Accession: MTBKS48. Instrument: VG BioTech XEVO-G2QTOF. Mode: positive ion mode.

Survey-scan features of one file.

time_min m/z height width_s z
0.69 114.986 1.0e3 1 -
0.71 110.009 9.2e3 4 -
0.71 128.019 6.2e3 3 -
0.71 201.974 1.4e3 2 -
0.71 129.020 1.2e3 3 -
0.71 156.014 1.8e3 4 -
0.72 132.998 3.5e3 3 -
0.72 112.006 1.6e3 3 1
0.72 86.993 1.0e3 3 -
0.72 152.036 9.5e2 2 -
0.72 200.973 5.0e3 2 -
0.72 216.950 1.0e3 1 1
0.72 182.962 1.7e3 2 -
0.72 111.010 1.7e3 3 -
0.72 223.989 1.4e3 2 1
0.72 202.971 1.4e3 2 1
0.72 151.035 3.7e3 4 -
0.72 149.953 9.7e2 3 -
0.72 130.017 1.1e3 3 -
0.72 198.940 1.0e3 3 -
0.73 114.988 1.9e3 3 -
0.74 114.103 3.7e3 3 1
0.76 131.129 3.7e3 5 -
0.77 320.866 3.0e3 1 -
0.77 336.846 1.4e3 1 -
0.77 488.788 9.7e2 1 -
0.77 322.864 1.2e3 1 -
0.77 336.842 1.1e3 1 -
0.80 189.160 2.3e3 2 -
0.80 526.754 9.8e2 2 -
0.80 1048.497 9.7e2 1 -
0.80 794.616 1.6e3 2 -
0.80 292.846 1.2e4 3 -
0.80 542.731 1.0e4 3 1
0.80 460.768 5.7e3 3 1
0.80 374.808 2.5e3 3 -
0.80 626.693 1.9e3 2 -
0.80 796.611 1.1e3 2 1
0.80 964.534 1.0e3 2 1
0.80 206.886 3.2e4 3 1
0.80 710.654 1.6e3 2 -
0.80 546.730 1.5e3 2 -
0.80 628.693 1.1e3 2 1
0.80 962.536 1.1e3 2 -
0.81 122.925 2.0e4 3 -
0.81 458.769 1.2e4 3 1
0.81 124.923 3.2e3 3 -
0.81 878.577 1.3e3 2 -
0.81 712.654 1.3e3 1 -
0.81 290.847 3.7e4 3 1
0.81 462.766 1.2e3 3 -
0.81 376.808 1.0e3 2 -
0.81 543.738 9.7e2 1 -
0.81 294.844 1.4e3 3 -
0.81 796.620 1.0e3 1 -
0.82 519.798 9.9e2 1 -
0.82 251.031 3.0e3 2 -
0.82 351.882 1.9e3 1 -
0.82 601.768 3.4e3 1 1
0.82 433.844 1.9e3 1 -
0.82 265.923 4.5e3 1 1
0.82 517.805 2.6e3 1 -
0.83 349.884 5.6e3 1 1
0.83 151.951 1.2e3 1 -
0.83 319.873 9.9e2 1 -
0.83 292.934 1.4e3 1 -
0.83 492.882 9.4e2 1 1
0.83 408.921 1.5e3 1 1
0.83 576.847 1.3e3 1 1
0.83 660.808 1.2e3 1 -
0.83 181.962 1.8e4 1 1
0.83 324.961 3.8e3 1 -
0.84 208.973 7.1e3 1 1
0.84 351.971 3.1e3 1 1
0.84 247.913 2.8e3 1 -
0.84 390.911 1.8e3 1 -
0.84 467.957 1.3e3 1 -
0.84 365.986 1.8e3 1 -
0.84 392.997 1.2e3 1 -
0.84 402.984 1.1e3 1 -
0.84 224.986 1.0e3 1 -
0.84 222.989 5.8e3 1 -
0.84 105.110 1.2e3 2 -
0.84 213.073 9.4e2 1 -
0.84 259.987 1.5e3 0 -
0.84 212.852 2.2e3 1 -
0.84 104.107 1.3e4 2 -
0.84 222.030 8.0e3 1 1
0.84 175.119 7.0e3 2 1
0.85 171.017 1.3e3 2 -
0.85 410.984 9.8e2 2 -
0.85 185.032 5.3e3 1 1
0.85 296.066 1.3e3 2 -
0.85 304.154 2.2e3 1 -
0.85 286.141 2.2e3 2 -
0.85 133.061 2.1e3 2 -
0.85 304.150 2.1e3 2 -
0.85 134.045 1.9e3 1 -
0.85 298.992 1.4e3 2 -
0.86 130.050 2.6e4 3 1
